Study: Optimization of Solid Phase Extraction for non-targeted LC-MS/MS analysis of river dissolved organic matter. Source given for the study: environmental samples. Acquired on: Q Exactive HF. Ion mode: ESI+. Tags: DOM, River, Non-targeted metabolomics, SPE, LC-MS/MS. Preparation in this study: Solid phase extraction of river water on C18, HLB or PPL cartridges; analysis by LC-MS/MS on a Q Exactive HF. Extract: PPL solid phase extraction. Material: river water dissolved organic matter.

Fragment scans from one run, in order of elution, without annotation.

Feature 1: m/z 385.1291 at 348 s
<masses>74.097 93.070 93.123 95.085 155.068 156.093 159.080 189.126 199.042 221.129 275.146 385.126</masses>
<heights>5 3 3 6 6 3 4 4 3 10 3 100</heights>

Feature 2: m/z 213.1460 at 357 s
<masses>88.076 107.086 129.070 129.955 139.002 157.013 157.064 157.101 169.086 171.079 171.117 185.095 185.133 195.117 196.185 213.146</masses>
<heights>8 4 4 3 6 4 4 9 4 5 10 5 4 4 4 100</heights>

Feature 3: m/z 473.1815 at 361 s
<masses>74.097 89.060 133.086 220.180 220.203 243.120 393.227 429.155 473.181</masses>
<heights>7 11 7 9 7 11 7 9 100</heights>

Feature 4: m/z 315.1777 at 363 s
<masses>107.086 119.085 123.080 157.101 171.117 209.097 219.108 223.145 227.106 227.143 241.123 255.137 269.118 269.153 269.187 297.110 297.148 315.178</masses>
<heights>6 6 7 10 8 6 10 7 8 7 6 7 6 13 7 7 9 100</heights>

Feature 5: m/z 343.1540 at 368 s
<masses>121.029 137.059 147.044 161.060 171.080 209.096 220.191 237.127 255.137 279.137 281.117 283.134 297.112 297.149 299.128 307.132 325.143 343.151</masses>
<heights>7 9 73 14 6 7 12 6 7 8 27 7 7 9 17 13 16 100</heights>

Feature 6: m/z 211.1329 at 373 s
<masses>69.070 71.050 81.070 95.085 107.086 109.101 111.045 123.081 125.096 151.111 153.091 155.085 165.070 165.127 169.101 183.081 193.121 211.131</masses>
<heights>9 16 7 12 9 7 20 100 19 17 81 22 10 11 9 10 9 80</heights>

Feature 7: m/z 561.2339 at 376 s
<masses>74.097 77.944 303.334 305.156 331.172 411.146 429.156 455.168 517.206 561.235</masses>
<heights>8 5 12 7 19 11 11 9 7 100</heights>

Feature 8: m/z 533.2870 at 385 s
<masses>57.071 74.097 107.086 161.097 199.086 217.960 282.123 303.328 320.958 443.173 460.198 461.181 461.255</masses>
<heights>4 43 2 2 6 11 3 3 2 4 40 100 5</heights>

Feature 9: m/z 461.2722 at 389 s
<masses>74.097 111.044 147.181 161.095 303.324 331.211 338.122 389.254 461.277</masses>
<heights>9 5 5 7 8 7 6 100 53</heights>

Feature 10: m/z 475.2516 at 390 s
<masses>51.049 69.034 74.097 161.097 219.079 243.141 303.327 319.341 331.209 397.697 403.230 475.246</masses>
<heights>5 7 13 6 18 7 7 6 100 7 92 59</heights>

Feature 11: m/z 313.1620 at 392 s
<masses>197.130 211.112 219.091 219.115 221.131 223.148 225.128 239.108 239.143 267.077 267.138 267.170 271.151 277.060 295.072 295.168 303.326 313.161</masses>
<heights>9 9 16 15 9 9 10 9 10 79 12 14 13 18 37 10 17 100</heights>

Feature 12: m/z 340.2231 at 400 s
<masses>56.050 57.071 74.097 78.046 111.904 116.071 147.091 235.108</masses>
<heights>11 9 100 2 2 5 3 29</heights>

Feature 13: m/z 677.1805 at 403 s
<masses>221.148 445.118 472.142 504.134 517.143 527.125 541.141 543.124 545.171 554.148 556.166 574.175 586.139 599.146 617.155 627.147 659.171 677.184</masses>
<heights>12 9 10 15 18 9 8 27 10 8 100 17 56 23 19 11 42 21</heights>

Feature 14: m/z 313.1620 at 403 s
<masses>119.086 167.107 183.118 197.098 211.109 214.098 215.107 221.096 225.091 225.160 267.138 267.174 267.206 285.148 295.135 295.174 295.202 313.161</masses>
<heights>3 3 3 2 2 2 4 3 4 100 4 4 5 5 3 4 72 38</heights>

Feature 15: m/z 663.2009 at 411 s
<masses>60.964 185.986 218.069 302.265 303.324 396.303 410.862 464.271 473.153 517.142 575.150 590.170 630.276 645.187 663.202</masses>
<heights>5 5 26 5 7 5 5 6 8 55 6 9 5 7 100</heights>

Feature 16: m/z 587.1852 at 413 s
<masses>74.097 145.094 169.152 219.155 219.181 437.136 479.161 485.115 486.161 499.128 513.150 587.183</masses>
<heights>5 5 5 15 10 5 5 16 36 26 6 100</heights>

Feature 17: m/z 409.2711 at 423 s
<masses>57.071 69.071 74.097 157.103 180.080 198.025 207.092 223.883 235.098 246.132 252.125</masses>
<heights>10 1 100 1 1 1 14 1 11 1 1</heights>

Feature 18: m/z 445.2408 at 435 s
<masses>69.071 218.113 235.221 387.233 445.241</masses>
<heights>5 21 5 23 100</heights>

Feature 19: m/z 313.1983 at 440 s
<masses>63.088 82.029 107.086 120.117 152.813 222.883 255.758 267.176 285.185 295.134 295.170 309.249 313.197</masses>
<heights>5 7 11 7 5 15 6 14 6 7 13 6 100</heights>

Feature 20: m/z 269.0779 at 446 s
<masses>90.968 93.070 145.100 214.186 227.142 251.962 254.058 269.081</masses>
<heights>5 7 5 5 6 5 7 100</heights>

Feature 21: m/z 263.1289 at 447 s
<masses>165.070 167.085 178.077 180.080 190.065 191.072 192.081 193.089 194.096 206.083 208.112 210.091 218.098 218.126 219.092 220.099 234.114 263.128</masses>
<heights>68 15 28 9 18 10 24 47 76 17 14 100 25 9 10 9 14 15</heights>

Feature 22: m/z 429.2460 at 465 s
<masses>133.065 219.102 231.823 303.340 371.239 392.092 411.235 429.247</masses>
<heights>9 7 6 7 8 7 19 100</heights>

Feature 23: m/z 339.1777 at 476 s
<masses>74.097 95.086 119.086 303.319 321.148 339.178</masses>
<heights>6 9 6 6 8 100</heights>

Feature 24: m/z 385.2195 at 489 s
<masses>84.073 218.252 303.317 327.213 385.218</masses>
<heights>4 14 4 11 100</heights>

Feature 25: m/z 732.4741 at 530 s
<masses>59.050 87.112 89.060 108.111 117.055 131.844 408.927 517.446</masses>
<heights>100 4 5 4 100 4 5 5</heights>

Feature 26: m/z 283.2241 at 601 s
<masses>67.055 69.070 72.968 86.969 95.086 109.101 250.998 268.978 283.225</masses>
<heights>4 7 4 4 9 6 5 14 100</heights>

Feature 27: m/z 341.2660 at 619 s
<masses>58.869 66.620 77.500 83.750 97.156 148.423 181.714 217.377 303.316 341.265</masses>
<heights>4 4 4 4 5 5 5 32 6 100</heights>

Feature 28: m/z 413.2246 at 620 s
<masses>57.071 95.086 178.947 199.181 220.241 288.037 323.892 345.237</masses>
<heights>9 8 7 8 16 7 7 100</heights>

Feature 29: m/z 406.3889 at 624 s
<masses>57.071 74.097 137.161 210.237 303.328 304.365 338.228</masses>
<heights>9 100 3 3 7 4 4</heights>

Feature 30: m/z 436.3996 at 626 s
<masses>57.071 74.097 217.781 303.321 335.058 368.071</masses>
<heights>10 100 12 4 2 2</heights>

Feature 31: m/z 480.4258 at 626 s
<masses>57.071 74.097 116.934 217.125 217.152 303.337 327.207 398.154</masses>
<heights>7 100 5 29 15 11 5 5</heights>

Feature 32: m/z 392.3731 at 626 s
<masses>55.891 57.071 74.097 77.105 80.948 101.036 247.928 303.335 309.862 350.981</masses>
<heights>2 10 100 2 3 2 3 3 2 2</heights>

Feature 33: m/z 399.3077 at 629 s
<masses>68.004 303.315 309.881 339.168 341.265 399.312</masses>
<heights>5 5 4 5 8 100</heights>

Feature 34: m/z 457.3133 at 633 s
<masses>54.976 74.097 110.095 184.888 252.875 329.213 377.978 399.304 457.311</masses>
<heights>3 17 3 12 8 3 3 13 100</heights>

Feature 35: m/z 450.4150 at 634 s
<masses>57.071 74.097 130.099 148.177 303.330 360.323</masses>
<heights>18 100 2 2 5 10</heights>

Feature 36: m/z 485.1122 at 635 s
<masses>64.945 74.097 100.971 303.327 485.112</masses>
<heights>7 13 6 10 100</heights>

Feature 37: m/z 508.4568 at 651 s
<masses>57.071 74.097 93.909 103.935 119.079 160.821 192.957 217.137 220.954 303.321</masses>
<heights>11 100 1 2 2 2 2 14 2 4</heights>

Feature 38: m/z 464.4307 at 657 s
<masses>57.071 74.097 217.911 303.344 345.771</masses>
<heights>11 100 21 6 4</heights>

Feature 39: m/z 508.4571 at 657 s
<masses>57.071 74.097 218.229 303.322 439.798</masses>
<heights>11 100 11 3 2</heights>

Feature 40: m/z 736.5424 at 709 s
<masses>57.071 74.097 327.078 383.140 439.203 495.266 551.328 607.388 663.453</masses>
<heights>13 100 2 4 6 11 6 4 1</heights>

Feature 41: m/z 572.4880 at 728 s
<masses>57.071 74.097 122.928 128.109 257.070 298.002 303.322 310.662 431.860</masses>
<heights>11 100 5 5 6 6 10 6 6</heights>

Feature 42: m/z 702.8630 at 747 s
<masses>90.977 158.964 191.133 226.951 303.333 490.252</masses>
<heights>75 49 5 100 18 6</heights>

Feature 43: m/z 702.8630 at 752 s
<masses>90.977 158.964 163.970 226.951 303.313 303.345</masses>
<heights>71 51 6 100 7 8</heights>

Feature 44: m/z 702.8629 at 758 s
<masses>90.977 100.043 158.964 217.093 226.952 303.310 303.346 362.926 406.899 428.307 485.819</masses>
<heights>79 4 63 32 100 5 6 8 7 5 5</heights>

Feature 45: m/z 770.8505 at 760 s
<masses>59.890 66.058 90.977 139.127 158.964 226.951 303.328 362.927 508.785</masses>
<heights>7 6 54 6 54 100 17 9 7</heights>

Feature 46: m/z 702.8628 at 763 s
<masses>54.992 61.048 84.870 90.977 158.964 226.951 314.934 415.651 444.137</masses>
<heights>4 3 3 72 62 100 4 4 4</heights>

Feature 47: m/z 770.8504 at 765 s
<masses>66.989 90.977 126.944 158.964 226.952 303.311 303.348 362.925 444.771 466.979</masses>
<heights>4 59 5 56 100 8 10 15 5 4</heights>

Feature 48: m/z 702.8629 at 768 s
<masses>57.029 90.977 158.964 226.951 226.976 303.337</masses>
<heights>3 66 72 100 4 7</heights>

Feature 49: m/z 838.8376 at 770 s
<masses>90.977 99.942 158.964 226.951 285.269 303.336 312.076 362.926</masses>
<heights>41 5 42 100 5 12 5 10</heights>

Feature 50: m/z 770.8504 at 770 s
<masses>65.025 90.977 158.964 226.951 294.939 303.315 303.347 362.925</masses>
<heights>4 81 62 100 7 7 5 9</heights>

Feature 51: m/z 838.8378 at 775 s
<masses>79.055 90.977 149.004 158.964 226.952 294.937 325.058 362.925 430.912 463.754 541.316</masses>
<heights>5 50 5 59 100 6 5 17 8 6 5</heights>

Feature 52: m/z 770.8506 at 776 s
<masses>90.977 158.964 226.951 303.318 311.174 362.925</masses>
<heights>72 72 100 11 5 12</heights>

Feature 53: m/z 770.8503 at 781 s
<masses>90.977 158.964 226.927 226.952 303.339 362.926</masses>
<heights>49 52 6 100 7 8</heights>

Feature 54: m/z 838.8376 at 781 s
<masses>77.983 79.996 90.977 158.964 226.951 256.135 362.924 408.183 430.912 537.598</masses>
<heights>4 4 49 49 100 4 17 4 6 5</heights>

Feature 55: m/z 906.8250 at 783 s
<masses>71.054 90.972 90.977 158.964 185.016 226.951 226.973 229.288 240.734 294.940 362.926 379.099 464.777 814.777</masses>
<heights>6 8 43 54 6 100 4 7 6 7 25 6 7 7</heights>

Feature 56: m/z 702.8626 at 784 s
<masses>90.977 110.980 158.964 226.927 226.951 362.922</masses>
<heights>82 3 67 6 100 4</heights>

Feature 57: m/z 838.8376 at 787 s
<masses>90.977 99.861 152.117 158.964 226.952 294.938 303.311 303.351 362.926 649.090</masses>
<heights>44 3 3 47 100 7 8 7 17 4</heights>

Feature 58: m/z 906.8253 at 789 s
<masses>84.044 90.977 158.964 167.174 170.866 226.951 355.010 362.927 430.916 469.908</masses>
<heights>6 49 51 6 6 100 6 27 7 6</heights>

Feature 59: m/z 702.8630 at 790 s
<masses>90.977 158.964 226.951 276.808 323.280 362.925 491.113 691.787</masses>
<heights>78 61 100 3 3 4 3 3</heights>

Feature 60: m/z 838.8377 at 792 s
<masses>65.082 90.977 158.964 226.927 226.951 294.939 362.925 430.911</masses>
<heights>4 51 56 7 100 4 19 7</heights>
